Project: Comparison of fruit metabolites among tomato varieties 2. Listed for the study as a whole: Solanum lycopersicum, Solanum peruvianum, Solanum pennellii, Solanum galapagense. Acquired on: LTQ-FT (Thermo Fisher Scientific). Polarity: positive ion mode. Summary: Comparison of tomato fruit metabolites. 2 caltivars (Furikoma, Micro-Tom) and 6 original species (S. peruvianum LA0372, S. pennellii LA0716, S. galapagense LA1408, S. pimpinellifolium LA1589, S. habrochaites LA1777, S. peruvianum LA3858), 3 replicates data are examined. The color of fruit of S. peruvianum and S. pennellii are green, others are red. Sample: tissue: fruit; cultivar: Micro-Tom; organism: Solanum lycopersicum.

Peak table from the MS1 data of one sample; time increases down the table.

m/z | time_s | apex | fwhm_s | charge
376.023 | 2316 | 5.7e3 | 14 | -
381.036 | 2318 | 2.3e4 | 30 | -
470.358 | 2318 | 1.4e4 | 93 | -
271.188 | 2318 | 1.1e4 | 16 | -
224.186 | 2318 | 1.0e4 | 14 | -
783.605 | 2318 | 8.1e3 | 12 | -
524.364 | 2319 | 1.4e4 | 31 | -
143.118 | 2321 | 1.1e4 | 65 | -
377.046 | 2321 | 8.6e3 | 42 | -
235.179 | 2323 | 6.2e4 | 42 | -
266.233 | 2323 | 3.4e4 | 60 | -
308.001 | 2323 | 1.8e4 | 12 | -
142.097 | 2324 | 2.0e4 | 6 | -
783.592 | 2324 | 1.5e4 | 58 | -
524.373 | 2326 | 7.5e4 | 35 | -
540.622 | 2327 | 9.8e3 | 13 | 3
520.354 | 2329 | 2.8e4 | 12 | 1
1128.620 | 2329 | 2.5e4 | 11 | 1
142.098 | 2329 | 2.1e4 | 23 | -
1039.680 | 2329 | 1.7e4 | 9 | -
545.946 | 2330 | 8.5e3 | 11 | -
236.178 | 2332 | 4.9e3 | 14 | -
541.615 | 2335 | 8.9e3 | 44 | -
380.042 | 2335 | 6.9e3 | 29 | -
525.376 | 2337 | 1.7e4 | 36 | -
207.159 | 2337 | 6.6e3 | 19 | -
818.918 | 2338 | 1.1e4 | 49 | -
683.403 | 2338 | 8.1e3 | 16 | -
758.551 | 2340 | 9.9e3 | 39 | -
539.626 | 2340 | 9.3e3 | 21 | -
732.557 | 2340 | 9.0e3 | 12 | -
343.267 | 2340 | 8.6e3 | 18 | -
782.552 | 2343 | 5.3e4 | 331 | -
780.574 | 2343 | 9.0e3 | 68 | -
609.136 | 2343 | 3.9e3 | 16 | -
810.605 | 2345 | 6.7e3 | 26 | -
785.581 | 2349 | 9.9e3 | 12 | -
237.187 | 2349 | 8.8e3 | 12 | -
782.505 | 2349 | 6.1e3 | 25 | -
610.304 | 2349 | 5.6e3 | 39 | -
782.588 | 2351 | 2.8e4 | 11 | -
308.001 | 2352 | 1.7e4 | 24 | -
382.030 | 2354 | 1.6e4 | 41 | -
376.023 | 2354 | 5.3e3 | 21 | -
1141.665 | 2358 | 8.3e3 | 7 | -
381.036 | 2359 | 2.2e4 | 14 | -
309.998 | 2359 | 2.0e4 | 12 | -
607.267 | 2359 | 1.4e4 | 32 | -
239.212 | 2359 | 1.4e4 | 11 | -
812.419 | 2359 | 1.1e4 | 19 | -
541.616 | 2361 | 1.3e4 | 16 | -
609.240 | 2361 | 6.8e3 | 53 | -
380.042 | 2361 | 5.7e3 | 30 | -
235.182 | 2363 | 5.2e4 | 9 | -
610.297 | 2363 | 1.5e4 | 88 | -
1118.687 | 2363 | 6.7e3 | 26 | -
610.274 | 2365 | 3.8e4 | 373 | -
787.610 | 2365 | 2.7e4 | 383 | -
540.604 | 2365 | 1.8e4 | 29 | -
811.402 | 2365 | 9.8e3 | 59 | -
785.579 | 2365 | 7.7e3 | 23 | -
786.586 | 2366 | 1.0e4 | 24 | -
610.214 | 2366 | 1.0e4 | 49 | -
379.039 | 2368 | 7.7e4 | 86 | -
345.283 | 2368 | 1.1e4 | 16 | -
382.030 | 2370 | 1.6e4 | 23 | -
810.606 | 2370 | 7.2e3 | 41 | -
783.591 | 2372 | 1.6e4 | 19 | -
236.187 | 2372 | 4.6e3 | 12 | -
541.274 | 2373 | 6.6e3 | 21 | -
198.186 | 2375 | 8.0e3 | 13 | -
346.094 | 2377 | 2.7e4 | 11 | -
818.416 | 2378 | 1.8e4 | 42 | -
520.355 | 2378 | 1.5e4 | 11 | -
780.517 | 2378 | 6.7e3 | 25 | -
271.189 | 2380 | 9.5e3 | 10 | -
611.276 | 2380 | 5.9e3 | 13 | -
744.447 | 2381 | 1.1e4 | 30 | -
783.607 | 2381 | 8.3e3 | 61 | -
379.043 | 2381 | 7.9e3 | 14 | -
143.118 | 2381 | 7.8e3 | 9 | -
142.098 | 2383 | 2.3e4 | 16 | -
522.285 | 2383 | 2.0e4 | 14 | -
327.272 | 2383 | 9.8e3 | 20 | -
308.001 | 2386 | 2.2e4 | 58 | -
783.556 | 2388 | 2.7e4 | 130 | -
381.036 | 2388 | 2.2e4 | 30 | -
235.176 | 2388 | 6.3e3 | 25 | -
541.617 | 2390 | 1.2e4 | 40 | -
785.595 | 2390 | 9.8e3 | 30 | -
236.188 | 2390 | 5.1e3 | 12 | -
266.233 | 2391 | 3.0e4 | 10 | -
376.023 | 2391 | 6.3e3 | 28 | -
266.229 | 2391 | 4.9e3 | 18 | -
338.341 | 2393 | 1.5e4 | 13 | -
309.998 | 2395 | 2.0e4 | 13 | -
380.044 | 2395 | 5.7e3 | 10 | -
454.287 | 2398 | 7.8e4 | 12 | 1
454.299 | 2398 | 3.0e4 | 12 | -
746.500 | 2398 | 1.1e4 | 21 | -
826.525 | 2398 | 1.0e4 | 33 | -
810.452 | 2398 | 7.4e3 | 36 | -
785.579 | 2398 | 6.4e3 | 8 | -
758.543 | 2398 | 4.8e3 | 18 | -
381.036 | 2400 | 2.4e4 | 19 | -
142.097 | 2400 | 1.9e4 | 7 | -
783.591 | 2400 | 1.3e4 | 60 | -
811.440 | 2400 | 7.0e3 | 23 | -
311.222 | 2401 | 1.9e4 | 7 | -
811.402 | 2401 | 1.2e4 | 12 | -
1123.641 | 2401 | 9.3e3 | 18 | -
784.559 | 2401 | 6.1e3 | 17 | -
545.945 | 2403 | 6.4e3 | 11 | -
610.305 | 2403 | 5.5e3 | 25 | -
266.233 | 2405 | 3.1e4 | 12 | -
327.271 | 2405 | 7.9e3 | 14 | -
341.252 | 2405 | 4.2e3 | 10 | -
810.399 | 2406 | 2.8e4 | 151 | -
541.275 | 2406 | 9.5e3 | 29 | -
1102.666 | 2406 | 6.6e3 | 16 | -
782.620 | 2406 | 5.3e3 | 17 | -
540.964 | 2406 | 4.6e3 | 14 | -
142.098 | 2408 | 1.7e4 | 50 | -
540.939 | 2412 | 1.5e4 | 16 | -
540.622 | 2412 | 1.1e4 | 30 | -
327.272 | 2412 | 7.9e3 | 17 | -
266.233 | 2414 | 3.2e4 | 20 | -
782.588 | 2414 | 3.0e4 | 11 | -
338.342 | 2414 | 2.5e4 | 26 | -
810.938 | 2414 | 1.2e4 | 62 | -
781.542 | 2414 | 1.0e4 | 18 | -
609.312 | 2414 | 4.7e3 | 45 | -
1123.642 | 2416 | 6.8e3 | 25 | -
378.020 | 2416 | 6.2e3 | 118 | -
249.206 | 2417 | 3.1e4 | 37 | -
470.358 | 2417 | 1.4e4 | 173 | -
756.449 | 2419 | 9.1e3 | 15 | -
480.310 | 2421 | 1.1e4 | 15 | -
311.222 | 2421 | 1.1e4 | 11 | -
381.036 | 2423 | 2.4e4 | 23 | -
308.001 | 2423 | 2.0e4 | 34 | -
1139.617 | 2423 | 5.7e3 | 27 | -
235.184 | 2427 | 1.4e4 | 13 | -
540.956 | 2427 | 8.7e3 | 48 | -
309.994 | 2427 | 5.3e3 | 13 | -
757.561 | 2428 | 1.1e4 | 14 | -
541.619 | 2428 | 1.0e4 | 18 | -
379.043 | 2428 | 9.8e3 | 12 | -
692.453 | 2430 | 1.6e4 | 31 | -
751.428 | 2430 | 1.1e4 | 7 | -
810.451 | 2430 | 6.8e3 | 22 | -
377.043 | 2432 | 8.0e4 | 9 | -
338.342 | 2432 | 4.0e4 | 7 | -
239.212 | 2432 | 1.2e4 | 76 | -
545.945 | 2432 | 7.4e3 | 19 | -
1102.663 | 2432 | 7.2e3 | 35 | -
787.589 | 2432 | 4.7e3 | 14 | -
540.604 | 2434 | 1.8e4 | 39 | 3
610.306 | 2434 | 5.9e3 | 12 | -
266.233 | 2435 | 3.1e4 | 47 | -
494.325 | 2439 | 3.3e4 | 12 | -
783.555 | 2439 | 2.1e4 | 53 | -
782.602 | 2439 | 1.4e4 | 315 | -
786.586 | 2439 | 1.1e4 | 76 | -
671.467 | 2439 | 5.4e3 | 7 | -
236.185 | 2441 | 6.9e4 | 10 | -
810.436 | 2441 | 1.4e4 | 105 | -
810.885 | 2441 | 1.3e4 | 14 | -
1120.736 | 2442 | 1.2e4 | 51 | -
780.526 | 2442 | 7.3e3 | 19 | -
786.606 | 2444 | 5.9e4 | 167 | -
610.214 | 2444 | 6.9e3 | 10 | -
309.998 | 2446 | 2.3e4 | 55 | -
271.188 | 2446 | 1.0e4 | 21 | -
609.240 | 2446 | 6.2e3 | 34 | -
380.042 | 2448 | 7.4e3 | 47 | -
379.030 | 2448 | 6.8e3 | 24 | -
382.030 | 2451 | 1.4e4 | 35 | -
610.306 | 2451 | 7.9e3 | 58 | -
377.033 | 2451 | 6.3e3 | 42 | -
308.001 | 2453 | 2.0e4 | 16 | -
327.272 | 2455 | 9.1e3 | 19 | -
667.409 | 2455 | 7.0e3 | 12 | -
339.346 | 2456 | 1.7e4 | 24 | -
142.098 | 2458 | 1.7e4 | 30 | -
143.118 | 2458 | 9.9e3 | 31 | -
744.557 | 2458 | 8.7e3 | 19 | -
619.460 | 2460 | 1.2e4 | 21 | -
308.001 | 2462 | 2.1e4 | 48 | -
541.274 | 2462 | 8.7e3 | 24 | -
480.310 | 2463 | 2.6e4 | 16 | -
798.569 | 2467 | 2.2e4 | 83 | -
810.606 | 2467 | 7.0e3 | 14 | -
377.047 | 2469 | 8.1e3 | 35 | -
235.175 | 2469 | 6.6e3 | 58 | -
636.426 | 2472 | 1.6e4 | 33 | -
541.283 | 2474 | 3.5e4 | 110 | -
540.604 | 2474 | 1.9e4 | 35 | 3
810.938 | 2474 | 1.0e4 | 112 | -
379.044 | 2474 | 6.8e3 | 39 | -
810.449 | 2474 | 6.3e3 | 16 | -
609.240 | 2474 | 5.4e3 | 26 | -
782.552 | 2476 | 4.5e4 | 88 | 1
1495.787 | 2476 | 1.0e4 | 18 | -
1118.688 | 2476 | 9.6e3 | 19 | -
726.510 | 2476 | 9.4e3 | 16 | -
782.505 | 2476 | 6.6e3 | 16 | -
249.204 | 2476 | 6.2e3 | 39 | -
783.606 | 2476 | 5.1e3 | 26 | -
338.339 | 2477 | 1.5e4 | 56 | -
271.188 | 2477 | 9.2e3 | 18 | -
143.118 | 2477 | 8.2e3 | 19 | -
1253.539 | 2477 | 8.1e3 | 16 | -
732.557 | 2479 | 1.1e4 | 55 | -
610.296 | 2481 | 1.2e4 | 40 | -
540.956 | 2481 | 8.3e3 | 18 | -
378.020 | 2484 | 6.4e3 | 82 | -
235.183 | 2488 | 5.2e4 | 7 | -
611.277 | 2488 | 5.1e3 | 32 | -
810.385 | 2490 | 1.2e4 | 23 | -
786.606 | 2491 | 5.8e4 | 209 | -
760.441 | 2491 | 1.1e4 | 25 | -
1120.734 | 2491 | 1.1e4 | 12 | -
799.571 | 2491 | 1.1e4 | 54 | -
381.036 | 2493 | 2.7e4 | 61 | -
309.998 | 2493 | 1.7e4 | 14 | -
818.916 | 2493 | 8.9e3 | 28 | -
723.434 | 2493 | 8.7e3 | 25 | -
812.423 | 2493 | 7.8e3 | 30 | -
327.272 | 2495 | 9.4e3 | 28 | -
377.048 | 2495 | 5.7e3 | 10 | -
253.086 | 2497 | 8.1e3 | 63 | -
758.545 | 2498 | 7.3e3 | 12 | -
760.589 | 2498 | 6.8e3 | 16 | -
309.998 | 2502 | 1.5e4 | 11 | -
142.097 | 2502 | 1.1e4 | 9 | -
381.036 | 2507 | 2.7e4 | 28 | -
339.346 | 2507 | 2.3e4 | 30 | -
239.212 | 2507 | 1.3e4 | 52 | -
1124.639 | 2507 | 9.5e3 | 11 | -
143.118 | 2507 | 8.7e3 | 40 | -
540.622 | 2507 | 8.7e3 | 18 | -
266.233 | 2509 | 2.7e4 | 46 | -
142.098 | 2509 | 1.4e4 | 14 | -
782.589 | 2511 | 1.9e4 | 20 | -
345.282 | 2513 | 9.0e3 | 23 | -
309.998 | 2516 | 2.6e4 | 22 | -
1068.617 | 2518 | 1.5e4 | 13 | -
469.348 | 2518 | 1.1e4 | 82 | -
671.466 | 2518 | 1.1e4 | 27 | -
198.186 | 2518 | 8.0e3 | 24 | -
1101.699 | 2520 | 5.3e4 | 1376 | 1
249.206 | 2520 | 2.9e4 | 26 | -
1101.663 | 2520 | 1.0e4 | 28 | 1
380.043 | 2520 | 7.7e3 | 27 | -
782.552 | 2522 | 3.4e4 | 53 | -
308.001 | 2522 | 2.3e4 | 22 | -
1253.533 | 2522 | 1.1e4 | 13 | -
1495.783 | 2522 | 1.0e4 | 19 | -
610.303 | 2522 | 9.1e3 | 13 | -
610.214 | 2522 | 6.7e3 | 75 | -
611.277 | 2522 | 6.1e3 | 8 | -
338.343 | 2526 | 6.0e4 | 17 | -
327.271 | 2528 | 1.0e4 | 12 | -
782.589 | 2530 | 1.8e4 | 33 | -
811.401 | 2530 | 1.3e4 | 35 | -
810.886 | 2530 | 1.3e4 | 59 | -
1132.743 | 2532 | 9.2e3 | 18 | 1
376.050 | 2532 | 7.7e3 | 42 | -
311.995 | 2532 | 6.7e3 | 17 | -
548.337 | 2533 | 1.0e4 | 8 | -
818.917 | 2533 | 9.3e3 | 34 | -
308.001 | 2535 | 2.0e4 | 10 | -
309.998 | 2537 | 2.4e4 | 31 | -
610.296 | 2537 | 1.6e4 | 76 | -
376.023 | 2537 | 7.5e3 | 83 | -
545.945 | 2539 | 1.3e4 | 21 | 3
378.039 | 2541 | 4.9e4 | 212 | -
382.030 | 2541 | 1.8e4 | 89 | -
237.187 | 2541 | 9.5e3 | 12 | -
266.233 | 2543 | 2.8e4 | 10 | -
828.542 | 2543 | 1.9e4 | 21 | -
540.939 | 2543 | 1.9e4 | 74 | -
540.622 | 2543 | 8.3e3 | 23 | -
345.282 | 2543 | 7.4e3 | 14 | -
609.240 | 2543 | 7.3e3 | 69 | -
338.342 | 2545 | 3.6e4 | 12 | -
235.132 | 2545 | 4.2e3 | 19 | -
381.036 | 2547 | 2.6e4 | 23 | -
786.587 | 2547 | 1.4e4 | 37 | -
1118.686 | 2547 | 9.0e3 | 40 | -
718.523 | 2547 | 7.8e3 | 74 | -
308.001 | 2549 | 2.1e4 | 17 | -
142.098 | 2549 | 1.1e4 | 23 | -
378.020 | 2551 | 5.2e3 | 23 | -
376.042 | 2553 | 4.8e4 | 444 | -
382.030 | 2553 | 2.2e4 | 34 | -
728.454 | 2553 | 1.1e4 | 6 | -
810.454 | 2553 | 6.0e3 | 31 | -
143.118 | 2555 | 7.4e3 | 17 | -
717.424 | 2557 | 1.6e4 | 10 | -
695.467 | 2559 | 2.3e4 | 192 | -
760.577 | 2559 | 1.1e4 | 13 | -
308.001 | 2561 | 2.1e4 | 19 | -
783.592 | 2562 | 9.3e3 | 17 | -
696.470 | 2564 | 8.3e3 | 13 | -
1124.646 | 2564 | 7.7e3 | 58 | -
810.382 | 2566 | 1.0e4 | 17 | -
376.050 | 2568 | 5.6e3 | 22 | -
758.589 | 2570 | 8.9e3 | 14 | -
1119.689 | 2570 | 8.6e3 | 38 | -
266.233 | 2571 | 2.8e4 | 25 | -
309.998 | 2573 | 2.3e4 | 26 | -
497.351 | 2573 | 1.1e4 | 17 | -
496.313 | 2575 | 7.6e3 | 15 | -
808.574 | 2578 | 1.1e4 | 15 | -
142.098 | 2578 | 9.3e3 | 40 | -
1133.747 | 2578 | 7.1e3 | 14 | -
611.273 | 2578 | 5.4e3 | 7 | -
1104.619 | 2580 | 2.1e4 | 18 | 1
496.353 | 2580 | 1.7e4 | 17 | -
266.233 | 2581 | 2.5e4 | 7 | -
782.589 | 2581 | 1.1e4 | 18 | 1
327.272 | 2581 | 8.0e3 | 19 | -
812.621 | 2581 | 7.9e3 | 26 | -
812.424 | 2581 | 7.6e3 | 10 | -
235.183 | 2583 | 5.6e4 | 8 | -
1102.667 | 2583 | 6.5e3 | 17 | -
782.553 | 2585 | 2.5e4 | 33 | -
308.001 | 2585 | 2.2e4 | 18 | -
540.939 | 2585 | 1.2e4 | 12 | 3
1123.645 | 2585 | 1.1e4 | 16 | -
378.020 | 2585 | 7.4e3 | 12 | -
380.043 | 2585 | 7.3e3 | 54 | -
1139.620 | 2585 | 7.0e3 | 24 | -
311.995 | 2586 | 1.1e4 | 33 | -
540.621 | 2586 | 9.3e3 | 24 | -
309.998 | 2588 | 2.2e4 | 11 | -
783.543 | 2590 | 6.4e3 | 14 | -
376.023 | 2590 | 5.9e3 | 15 | -
610.305 | 2592 | 7.8e3 | 88 | -
308.001 | 2594 | 1.9e4 | 23 | -
316.285 | 2594 | 1.5e4 | 13 | -
1123.722 | 2594 | 5.3e3 | 9 | -
522.357 | 2595 | 5.0e4 | 19 | -
469.355 | 2595 | 4.4e4 | 695 | -
758.554 | 2595 | 1.6e4 | 31 | -
522.348 | 2595 | 1.1e4 | 17 | -
810.371 | 2595 | 8.3e3 | 11 | -
810.939 | 2597 | 9.1e3 | 40 | -
609.312 | 2599 | 7.4e3 | 22 | -
523.360 | 2601 | 1.5e4 | 17 | -
359.746 | 2601 | 9.6e3 | 9 | -
381.036 | 2603 | 2.7e4 | 31 | -
559.459 | 2603 | 1.9e4 | 10 | -
539.616 | 2603 | 1.4e4 | 21 | -
760.514 | 2603 | 7.7e3 | 32 | -
818.919 | 2605 | 1.1e4 | 73 | -
359.752 | 2607 | 1.1e4 | 13 | -
614.476 | 2607 | 7.5e3 | 21 | -
266.233 | 2609 | 2.7e4 | 42 | -
1120.737 | 2609 | 1.3e4 | 61 | -
311.995 | 2609 | 8.4e3 | 19 | -
698.486 | 2609 | 6.0e3 | 11 | -
249.206 | 2610 | 2.7e4 | 25 | -
776.543 | 2610 | 2.3e4 | 32 | -
740.526 | 2610 | 1.5e4 | 19 | -
1132.745 | 2610 | 1.1e4 | 32 | -
613.473 | 2610 | 1.1e4 | 38 | -
718.525 | 2610 | 1.1e4 | 71 | -
937.593 | 2612 | 3.7e4 | 40 | 1
744.556 | 2612 | 1.9e4 | 80 | -
955.622 | 2612 | 1.6e4 | 40 | -
811.386 | 2612 | 5.5e3 | 25 | -
540.965 | 2612 | 5.4e3 | 19 | -
613.486 | 2616 | 4.7e4 | 38 | 1
775.539 | 2618 | 4.8e4 | 40 | -
954.620 | 2618 | 3.5e4 | 36 | -
382.030 | 2618 | 2.2e4 | 100 | -
733.561 | 2618 | 5.7e3 | 13 | -
800.474 | 2620 | 1.2e4 | 8 | -
345.282 | 2620 | 1.1e4 | 11 | -
377.046 | 2620 | 1.0e4 | 36 | -
540.957 | 2620 | 9.5e3 | 156 | -
954.590 | 2620 | 8.0e3 | 13 | -
1119.733 | 2624 | 3.1e4 | 436 | -
1124.647 | 2626 | 1.1e4 | 15 | -
142.098 | 2626 | 8.0e3 | 21 | -
378.020 | 2628 | 8.5e3 | 89 | -
1118.731 | 2630 | 4.4e4 | 547 | -
381.036 | 2630 | 2.9e4 | 11 | -
309.998 | 2630 | 2.5e4 | 15 | -
759.548 | 2630 | 9.1e3 | 13 | -
808.574 | 2631 | 2.0e4 | 49 | 1
1253.537 | 2631 | 1.1e4 | 42 | -
697.484 | 2633 | 1.8e4 | 210 | -
787.590 | 2633 | 6.2e3 | 25 | -
236.178 | 2633 | 5.6e3 | 15 | -
308.001 | 2635 | 2.6e4 | 27 | -
707.439 | 2635 | 1.7e4 | 15 | -
